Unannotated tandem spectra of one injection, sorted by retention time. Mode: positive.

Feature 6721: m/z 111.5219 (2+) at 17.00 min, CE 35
mass=42.0337;height=36 mass=42.2641;height=7 mass=42.6841;height=6 mass=43.0177;height=72 mass=53.0760;height=6 mass=55.0177;height=9 mass=55.0541;height=23 mass=68.7182;height=5 mass=79.0541;height=6 mass=79.4978;height=12 mass=88.0039;height=17 mass=88.5029;height=95 mass=93.0697;height=13 mass=95.0489;height=12 mass=100.0110;height=9 mass=115.9638;height=31 mass=116.9616;height=100 mass=117.9595;height=6 mass=131.0857;height=6 mass=138.2283;height=6 mass=149.6033;height=6 mass=149.6156;height=12 mass=149.6285;height=7 mass=178.2915;height=7

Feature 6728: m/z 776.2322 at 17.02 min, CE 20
mass=184.0730;height=5 mass=223.0634;height=18 mass=281.0506;height=10 mass=297.0822;height=19 mass=299.0615;height=26 mass=341.0170;height=4 mass=355.0692;height=66 mass=356.0698;height=6 mass=359.0276;height=10 mass=371.1003;height=100 mass=372.1010;height=9 mass=385.2731;height=4 mass=415.0360;height=5 mass=429.0878;height=46 mass=430.0882;height=6 mass=445.1190;height=36 mass=446.1197;height=5 mass=503.1062;height=16

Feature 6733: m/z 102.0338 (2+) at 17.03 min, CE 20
mass=41.0384;height=6 mass=42.0337;height=23 mass=43.0177;height=19 mass=43.0541;height=12 mass=44.0210;height=5 mass=46.0650;height=3 mass=56.9646;height=9 mass=58.0649;height=5 mass=58.5045;height=5 mass=60.0442;height=39 mass=61.0282;height=93 mass=61.0394;height=100 mass=61.0475;height=32 mass=67.5097;height=6 mass=70.0124;height=9 mass=74.0598;height=7 mass=74.0962;height=17 mass=76.5150;height=4 mass=79.0177;height=18 mass=85.0283;height=4 mass=88.0229;height=8

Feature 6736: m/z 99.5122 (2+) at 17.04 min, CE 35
mass=43.0177;height=56 mass=55.0540;height=3 mass=58.0286;height=3 mass=59.0602;height=7 mass=60.0442;height=100

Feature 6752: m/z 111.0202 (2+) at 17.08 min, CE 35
mass=42.0337;height=36 mass=43.0177;height=100 mass=43.1427;height=6 mass=55.0177;height=10 mass=55.0541;height=40 mass=69.0696;height=8 mass=72.6017;height=7 mass=75.8195;height=6 mass=81.0696;height=8 mass=83.0851;height=8 mass=88.0040;height=11 mass=88.5030;height=61 mass=91.0539;height=18 mass=93.0697;height=19 mass=95.0490;height=17 mass=97.0094;height=13 mass=97.5082;height=20 mass=100.0112;height=11 mass=100.1666;height=6 mass=113.9636;height=15 mass=115.9637;height=26 mass=116.9616;height=64 mass=125.2961;height=7 mass=133.9745;height=9 mass=134.9721;height=7 mass=165.1459;height=7 mass=197.9987;height=7 mass=205.5069;height=7

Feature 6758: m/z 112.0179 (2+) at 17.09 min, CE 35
mass=42.0338;height=15 mass=42.8287;height=6 mass=44.7607;height=7 mass=49.0203;height=6 mass=49.9616;height=6 mass=57.7447;height=6 mass=79.4977;height=14 mass=88.5029;height=100 mass=97.5082;height=11 mass=100.0108;height=8 mass=103.2820;height=6 mass=116.9616;height=67 mass=117.9592;height=8 mass=149.6015;height=9 mass=149.6076;height=15 mass=149.6208;height=13 mass=152.8651;height=7 mass=170.9962;height=6 mass=178.2895;height=8 mass=183.1961;height=7

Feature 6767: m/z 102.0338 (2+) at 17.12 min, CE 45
mass=41.0385;height=18 mass=42.0337;height=38 mass=43.0177;height=100 mass=43.0541;height=8 mass=44.0130;height=30 mass=44.0211;height=19 mass=44.0494;height=8 mass=46.0286;height=14 mass=46.0650;height=19 mass=56.0493;height=7 mass=56.9647;height=14 mass=57.0697;height=13 mass=58.0650;height=81 mass=58.5045;height=5 mass=59.0728;height=5 mass=60.0442;height=23 mass=61.0282;height=45 mass=61.0395;height=41 mass=61.0476;height=14 mass=67.5097;height=10 mass=72.0806;height=19 mass=74.0598;height=6 mass=74.0962;height=59 mass=149.5772;height=3 mass=149.5961;height=5 mass=149.6047;height=11 mass=149.6148;height=13 mass=149.6250;height=8

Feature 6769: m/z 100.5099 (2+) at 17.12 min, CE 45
mass=42.0337;height=8 mass=43.0177;height=100 mass=58.0286;height=6 mass=59.0602;height=4 mass=60.0442;height=83

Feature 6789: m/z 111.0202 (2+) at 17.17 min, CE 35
mass=42.0337;height=20 mass=43.0177;height=100 mass=49.9287;height=5 mass=50.1393;height=5 mass=55.0177;height=11 mass=55.0541;height=55 mass=57.0334;height=6 mass=79.0541;height=7 mass=81.0696;height=9 mass=83.0854;height=9 mass=87.5055;height=5 mass=88.0040;height=9 mass=88.5029;height=55 mass=91.0540;height=13 mass=93.0697;height=25 mass=95.0490;height=8 mass=97.0092;height=12 mass=99.5120;height=7 mass=113.9634;height=19 mass=115.9638;height=23 mass=115.9679;height=5 mass=116.9616;height=30 mass=149.6060;height=8 mass=149.6167;height=15 mass=155.4051;height=5 mass=173.1199;height=4 mass=178.2822;height=9 mass=178.2903;height=10

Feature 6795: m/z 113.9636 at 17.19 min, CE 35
mass=40.9871;height=3 mass=42.0337;height=12 mass=58.9976;height=5 mass=62.0236;height=12 mass=71.0289;height=100 mass=73.0466;height=4 mass=80.0342;height=16 mass=82.0136;height=9 mass=91.0010;height=5 mass=91.0571;height=3 mass=100.0241;height=4

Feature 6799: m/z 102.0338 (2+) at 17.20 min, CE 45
mass=41.0384;height=12 mass=42.0337;height=29 mass=43.0177;height=100 mass=43.0541;height=8 mass=44.0130;height=26 mass=44.0211;height=22 mass=44.0494;height=8 mass=46.0286;height=12 mass=46.0650;height=16 mass=56.9646;height=9 mass=57.0697;height=8 mass=58.0649;height=69 mass=58.5044;height=3 mass=59.0729;height=4 mass=60.0442;height=25 mass=61.0282;height=44 mass=61.0394;height=38 mass=61.0476;height=18 mass=67.5097;height=10 mass=72.0806;height=10 mass=74.0598;height=5 mass=74.0962;height=37 mass=149.5940;height=4 mass=149.6036;height=9 mass=149.6137;height=12 mass=149.6236;height=8 mass=149.6335;height=4 mass=149.6508;height=3

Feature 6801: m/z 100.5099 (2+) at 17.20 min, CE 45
mass=42.0337;height=9 mass=43.0177;height=100 mass=58.0285;height=7 mass=59.0602;height=3 mass=60.0442;height=91

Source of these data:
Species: Homo sapiens
Instrument: Thermo Orbitrap Fusion Lumos Tribrid
This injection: material: CAR-T cells; health: leukemia, short-term responder to CD19 CAR T therapy; method: reversed-phase positive mode; treatment: rapamycin (mTOR inhibitor); outcome: Short term responders
Study: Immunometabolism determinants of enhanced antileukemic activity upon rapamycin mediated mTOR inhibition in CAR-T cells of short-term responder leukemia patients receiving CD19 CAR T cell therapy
